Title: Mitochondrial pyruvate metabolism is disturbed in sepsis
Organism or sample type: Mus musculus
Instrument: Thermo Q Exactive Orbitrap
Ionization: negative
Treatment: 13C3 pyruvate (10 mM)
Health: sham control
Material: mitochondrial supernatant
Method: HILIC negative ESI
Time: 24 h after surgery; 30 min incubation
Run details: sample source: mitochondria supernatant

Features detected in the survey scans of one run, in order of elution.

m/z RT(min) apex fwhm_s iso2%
318.227 8.81 4.2e6 77 -
304.211 8.81 9.5e5 7 -
153.924 8.81 4.0e5 8 -
300.138 8.83 4.8e5 8 -
197.913 8.83 3.1e5 9 -
187.884 8.84 4.9e6 7 -
189.882 8.84 3.2e6 7 -
165.837 8.84 3.0e6 6 -
163.840 8.84 2.9e6 6 -
197.808 8.84 2.3e6 3 -
134.895 8.84 1.9e6 5 -
195.810 8.84 1.8e6 3 -
127.874 8.84 1.7e6 6 -
298.141 8.84 1.5e6 9 -
232.087 8.84 1.5e6 6 -
199.805 8.84 1.3e6 3 -
186.887 8.84 1.3e6 6 -
70.946 8.84 1.2e6 6 -
72.943 8.84 1.1e6 6 -
162.842 8.84 1.1e6 4 -
129.871 8.84 9.4e5 5 -
272.154 8.84 9.1e5 6 -
167.834 8.84 8.7e5 6 -
164.839 8.84 8.4e5 5 -
234.084 8.84 8.3e5 6 -
255.821 8.84 6.8e5 4 -
94.925 8.84 6.8e5 6 -
310.105 8.84 6.7e5 10 -
322.169 8.84 6.7e5 6 56
188.884 8.84 6.4e5 6 -
136.892 8.84 6.2e5 5 -
257.818 8.84 5.8e5 4 -
153.869 8.84 5.7e5 5 -
192.958 8.84 4.7e5 8 -
188.882 8.84 3.7e5 5 -
155.866 8.84 3.4e5 5 -
166.835 8.84 3.4e5 5 -
196.111 8.84 3.4e5 6 -
216.092 8.84 3.3e5 5 -
164.838 8.84 3.2e5 4 -
210.931 8.85 5.1e6 8 23
270.139 8.85 1.6e6 6 61
130.868 8.85 7.6e5 7 -
129.869 8.85 6.9e5 5 -
274.151 8.85 5.1e5 6 -
292.933 8.85 4.2e5 32 -
131.866 8.85 3.8e5 5 -
224.069 8.85 3.0e5 9 -
294.183 8.86 1.4e6 8 31
128.871 8.86 1.2e6 7 -
92.928 8.86 8.9e5 6 -
214.924 8.86 7.8e5 8 -
124.894 8.86 5.8e5 8 -
191.879 8.86 4.4e5 7 -
294.110 8.86 3.7e5 12 -
323.227 8.86 3.0e5 12 -
211.929 8.87 8.4e6 16 33
184.905 8.87 8.5e5 17 -
292.095 8.87 5.4e5 10 -
125.892 8.87 5.3e5 16 -
215.032 8.87 4.7e5 9 -
72.993 8.88 1.3e6 87 -
197.022 8.88 3.9e5 10 -
293.931 8.89 1.9e6 32 -
194.095 8.89 1.6e6 13 -
118.969 8.89 1.0e6 9 -
321.230 8.89 9.7e5 10 -
295.928 8.89 5.8e5 34 -
132.954 8.89 5.3e5 8 -
116.972 8.90 2.9e6 9 -
130.957 8.90 1.3e6 9 -
210.090 8.90 1.1e6 12 -
160.999 8.90 6.5e5 9 -
196.092 8.90 5.6e5 10 -
330.131 8.90 3.7e5 9 -
119.947 8.90 3.5e5 8 -
346.294 8.93 7.0e5 11 -
213.908 8.94 5.6e5 32 -
335.077 8.95 3.9e5 27 -
140.917 8.96 5.0e5 31 -
147.030 8.96 3.9e5 93 -
149.024 8.97 3.7e5 224 -
94.030 8.98 2.8e6 1178 -
147.020 8.98 1.2e6 464 -
174.019 8.98 5.2e5 238 -
123.009 8.98 4.5e5 83 -
171.020 8.98 4.0e5 67 -
95.025 8.98 3.4e5 358 -
219.978 8.99 1.0e6 28 -
122.907 8.99 7.9e5 35 -
399.978 8.99 7.4e5 40 -
338.141 9.00 6.6e5 70 -
256.118 9.00 5.7e5 71 -
171.027 9.01 3.9e6 16 -
204.965 9.01 1.4e6 13 -
205.963 9.01 1.3e6 13 -
206.960 9.01 5.2e5 13 -
233.994 9.01 4.9e5 49 -
185.012 9.01 4.8e5 14 -
286.967 9.01 3.1e5 13 -
139.080 9.02 3.4e6 12 -
138.074 9.02 4.1e5 12 -
253.030 9.02 3.7e5 13 -
146.983 9.02 3.4e5 17 -
215.053 9.04 7.8e5 14 -
201.038 9.04 6.7e5 24 -
130.944 9.05 6.7e6 61 -
199.022 9.06 9.3e5 23 -
174.002 9.06 4.5e5 14 -
187.022 9.08 3.5e5 18 -
128.035 9.09 3.4e6 65 -
300.126 9.10 2.7e6 68 -
119.035 9.11 6.7e6 188 -
113.024 9.11 2.4e6 94 -
92.034 9.11 6.6e5 26 -
132.030 9.11 3.6e5 103 -
100.004 9.12 6.6e5 201 -
96.970 9.13 5.7e6 78 -
92.975 9.13 4.4e5 81 -
146.046 9.14 1.7e6 113 -
267.045 9.14 5.2e5 65 -
229.069 9.15 4.1e5 31 -
264.108 9.15 3.2e5 17 -
188.129 9.19 4.4e5 141 -
240.121 9.19 3.4e5 50 -
258.134 9.23 4.6e5 73 -
173.045 9.23 4.4e5 73 -
146.966 9.23 3.6e5 14 -
178.973 9.25 1.0e6 64 -
156.005 9.25 3.7e5 68 -
156.001 9.26 7.6e5 68 -
164.072 9.26 4.2e5 73 -
118.927 9.27 1.3e6 75 -
183.027 9.27 7.0e5 65 -
198.077 9.27 4.4e5 73 -
181.072 9.27 3.4e5 66 -
263.968 9.28 4.8e5 66 -
147.030 9.30 5.2e5 56 -
117.056 9.31 6.2e6 72 -
94.981 9.31 3.8e6 69 -
114.934 9.31 2.3e6 76 -
125.024 9.31 4.9e5 28 -
157.012 9.33 1.2e6 65 -
78.959 9.34 9.9e5 75 -
303.235 9.35 3.5e5 73 -
345.274 9.36 7.2e5 66 -
305.022 9.37 7.0e5 65 -
240.870 9.39 9.7e5 69 -
146.966 9.39 3.4e5 3 -
105.019 9.43 6.8e5 183 -
127.015 9.43 4.2e5 83 -
146.966 9.43 3.7e5 6 -
143.021 9.44 4.1e5 68 -
174.113 9.45 1.8e6 76 -
401.129 9.45 1.0e6 68 -
173.104 9.45 3.6e5 73 -
199.058 9.48 7.0e5 54 -
119.025 9.48 4.7e5 209 -
116.926 9.48 3.2e5 46 -
274.129 9.49 8.4e5 66 -
220.898 9.49 3.2e5 71 -
139.038 9.53 1.1e6 56 -
86.061 9.53 6.5e5 71 -
130.944 9.54 9.0e6 33 -
223.019 9.55 2.9e6 67 -
237.870 9.55 6.6e5 65 -
137.024 9.55 5.9e5 225 -
302.232 9.56 1.9e6 72 -
161.894 9.56 6.5e5 76 -
167.032 9.57 3.8e5 44 -
136.991 9.57 3.1e5 69 -
242.872 9.59 3.9e5 69 -
156.998 9.61 5.2e5 69 -
169.062 9.62 9.1e5 175 -
152.072 9.62 4.2e5 71 -
202.903 9.63 5.2e5 76 -
239.871 9.63 4.0e5 69 -
236.870 9.65 3.5e5 69 -
159.894 9.66 9.2e5 76 -
238.869 9.68 6.7e5 70 -
145.062 9.70 1.2e6 74 -
164.895 9.70 6.1e5 76 -
186.046 9.70 4.3e5 66 -
206.906 9.70 3.2e5 73 -
162.893 9.71 1.5e6 78 -
160.893 9.71 1.1e6 76 -
156.895 9.71 9.5e5 74 -
154.996 9.71 5.5e5 71 -
198.905 9.71 4.7e5 75 -
123.028 9.71 3.6e5 85 -
108.996 9.72 8.6e5 68 -
204.904 9.72 7.0e5 75 -
203.904 9.72 3.1e5 78 -
110.025 9.74 5.2e5 77 -
75.009 9.75 8.5e6 176 -
199.028 9.75 5.1e5 68 -
185.043 9.78 5.7e6 67 -
172.958 9.78 2.2e6 65 -
119.947 9.78 3.0e5 52 -
169.012 9.79 5.4e6 59 -
169.017 9.79 8.3e5 69 -
251.014 9.79 7.2e5 55 -
234.871 9.79 6.2e5 68 -
324.176 9.80 3.9e5 43 -
349.196 9.80 3.5e5 42 -
146.966 9.83 6.7e5 28 -
143.991 9.84 2.1e6 62 -
171.030 9.85 1.2e6 73 -
88.012 9.86 1.0e6 52 -
171.986 9.87 1.5e6 42 -
213.038 9.87 1.4e6 30 -
144.967 9.87 5.5e5 50 -
185.006 9.87 5.4e5 62 -
169.051 9.87 4.7e5 77 -
232.978 9.87 4.1e5 51 -
232.118 9.87 4.1e5 71 -
182.996 9.88 4.3e5 54 -
186.150 9.88 3.4e5 71 -
122.025 9.91 5.9e6 139 -
99.009 9.91 1.8e6 97 -
197.006 9.91 1.4e6 37 -
104.043 9.91 1.2e6 72 -
201.904 9.91 5.4e5 72 -
112.004 9.91 3.6e5 78 -
158.893 9.92 5.7e5 78 -
201.957 9.92 3.9e5 77 -
390.230 9.92 3.8e5 25 -
269.087 9.92 3.4e5 69 -
230.175 9.97 4.4e5 50 -
353.159 9.98 3.2e5 6 -
147.030 9.99 4.9e5 8 -
184.007 10.00 3.6e5 182 -
164.002 10.01 5.3e5 14 -
141.019 10.02 3.3e5 4 -
282.019 10.03 3.8e5 10 -
377.227 10.04 6.6e5 13 -
170.043 10.05 7.1e5 12 -
186.001 10.05 4.4e5 14 -
163.004 10.05 4.3e5 9 -
216.047 10.06 2.2e6 12 -
254.024 10.06 1.1e6 13 -
162.020 10.06 1.1e6 142 -
147.030 10.06 4.9e5 4 -
200.016 10.07 6.7e6 12 -
147.977 10.07 1.2e6 14 -
188.017 10.07 8.0e5 40 -
214.032 10.07 3.6e5 14 -
202.032 10.07 3.1e5 14 -
248.007 10.08 5.2e5 17 -
144.027 10.08 3.3e5 32 -
158.006 10.09 4.8e5 18 -
134.025 10.09 4.3e5 170 -
144.045 10.09 3.5e5 58 -
348.980 10.09 3.4e5 12 -
285.029 10.10 1.1e6 15 -
266.978 10.10 1.1e6 31 -
209.977 10.10 6.1e5 33 -
313.023 10.10 5.7e5 9 -
149.974 10.10 4.2e5 17 -
265.980 10.11 1.5e6 31 -
232.030 10.11 5.2e5 33 -
325.187 10.11 3.7e5 21 -
347.143 10.11 3.4e5 31 -
349.231 10.11 8.3e5 32 -
267.975 10.13 6.5e5 30 -
147.030 10.13 4.7e5 4 -
205.959 10.14 5.1e5 28 -
298.980 10.14 4.6e5 23 -
365.154 10.15 6.1e5 31 -
432.134 10.15 6.0e5 30 -
186.006 10.17 2.2e6 32 -
187.996 10.17 7.2e5 29 -
432.269 10.19 5.6e5 25 -
379.233 10.19 3.3e5 22 -
380.237 10.20 5.8e6 22 -
147.030 10.20 4.2e5 12 -
235.908 10.21 3.1e5 23 -
263.034 10.22 3.9e5 25 -
202.023 10.24 2.5e6 25 -
296.984 10.24 1.2e6 21 -
297.982 10.24 8.8e5 24 -
329.984 10.24 3.4e5 17 -
327.989 10.25 8.1e5 20 -
189.944 10.25 3.5e5 20 -
219.000 10.26 7.9e5 23 -
181.045 10.27 1.5e6 18 -
328.987 10.27 8.5e5 19 -
199.055 10.28 8.0e5 16 -
279.118 10.28 3.1e5 27 -
108.029 10.31 4.8e6 17 -
146.966 10.31 1.4e6 32 -
364.241 10.31 6.5e5 22 -
249.144 10.31 6.3e5 28 -
134.895 10.31 3.5e5 24 -
270.081 10.32 4.9e5 32 -
122.045 10.33 1.6e6 23 -
316.033 10.34 2.7e6 25 -
203.022 10.34 3.3e5 19 -
204.967 10.34 4.3e5 20 -
428.238 10.34 3.3e5 25 -
265.139 10.40 1.1e6 30 -
349.159 10.41 5.2e5 33 -
352.206 10.44 8.7e5 35 -
89.016 10.45 7.2e6 8 -
171.030 10.45 4.8e5 18 -
174.996 10.47 3.9e6 38 -
90.022 10.48 3.9e5 14 -
214.032 10.48 3.1e5 14 -
138.067 10.48 3.0e5 16 -
313.023 10.49 4.2e5 12 -
90.020 10.53 1.2e6 4 -
421.235 10.53 4.5e5 16 -
200.016 10.55 5.9e6 15 -
254.024 10.55 8.8e5 16 -
170.043 10.56 5.7e5 14 -
282.019 10.56 3.6e5 13 -
155.002 10.57 7.8e6 9 -
117.056 10.57 5.8e6 9 -
173.909 10.58 3.5e5 263 -
171.030 10.60 6.3e5 101 -
319.230 10.60 3.4e5 76 -
155.035 10.60 3.2e5 60 -
317.975 10.61 5.4e5 32 -
240.870 10.65 6.7e5 82 -
237.871 10.65 4.2e5 85 -
240.123 10.66 3.3e5 18 -
238.869 10.67 4.7e5 91 -
234.871 10.68 4.1e5 80 -
235.978 10.68 3.1e5 39 -
117.056 10.69 7.3e6 12 -
127.001 10.69 2.3e6 297 -
143.991 10.69 1.9e6 45 -
234.134 10.69 1.9e6 102 -
201.025 10.69 1.7e6 53 -
161.914 10.69 1.5e6 60 -
146.966 10.69 1.2e6 8 -
210.090 10.69 8.5e5 32 -
139.038 10.69 7.9e5 38 -
86.061 10.69 7.4e5 95 -
130.051 10.69 5.6e5 337 -
157.012 10.69 5.5e5 74 -
171.027 10.69 4.1e5 49 -
185.043 10.70 3.5e6 57 -
94.981 10.70 3.3e6 305 -
199.058 10.70 6.1e5 45 -
316.977 10.71 3.2e5 32 -
213.038 10.72 1.3e6 39 -
401.129 10.72 6.5e5 107 -
155.035 10.72 3.9e5 8 -
174.908 10.72 3.5e5 275 -
144.967 10.72 3.5e5 42 -
302.232 10.73 1.4e6 151 -
271.939 10.73 3.8e5 40 -
167.032 10.73 3.7e5 38 -
346.294 10.73 3.4e5 64 -
240.123 10.76 3.4e5 6 -
147.030 10.78 5.1e5 22 -
124.984 10.78 4.2e5 38 -
232.118 10.78 3.7e5 232 -
156.991 10.80 5.2e5 95 -
178.973 10.82 3.4e5 83 -
196.092 10.82 3.1e5 50 -
146.966 10.84 1.1e6 2 -
117.056 10.85 7.3e6 16 -
171.986 10.85 1.9e6 41 -
156.999 10.85 3.6e5 116 -
186.150 10.86 4.0e5 66 -
170.015 10.86 3.8e5 56 -
240.123 10.86 3.1e5 8 -
146.966 10.88 1.1e6 6 -
169.050 10.90 4.4e5 5 -
240.123 10.92 3.1e5 3 -
194.095 10.94 9.3e5 76 -
262.129 10.94 3.9e5 56 -
155.002 10.98 9.7e6 13 -
251.014 10.98 6.8e5 52 -
147.030 10.99 4.9e5 12 -
240.123 11.01 3.9e5 6 -
182.996 11.02 6.0e5 55 -
197.006 11.04 2.2e6 44 -
169.012 11.05 6.3e6 38 -
146.966 11.05 8.9e5 3 -
136.040 11.05 8.9e5 488 -
158.893 11.05 4.5e5 12 -
240.123 11.07 3.6e5 3 -
390.230 11.11 1.2e6 135 -
418.225 11.12 4.3e5 43 -
240.123 11.13 3.6e5 5 -
115.040 11.14 4.1e6 61 -
205.071 11.14 1.3e6 87 -
155.035 11.14 5.1e5 8 -
147.030 11.14 4.9e5 14 -
158.893 11.14 4.0e5 2 -
223.019 11.15 1.6e6 300 -
136.991 11.15 3.2e5 102 -
156.001 11.23 5.7e5 247 -
158.893 11.23 3.9e5 12 -
155.002 11.24 9.7e6 17 -
117.056 11.24 5.8e6 69 -
240.124 11.24 4.8e5 13 -
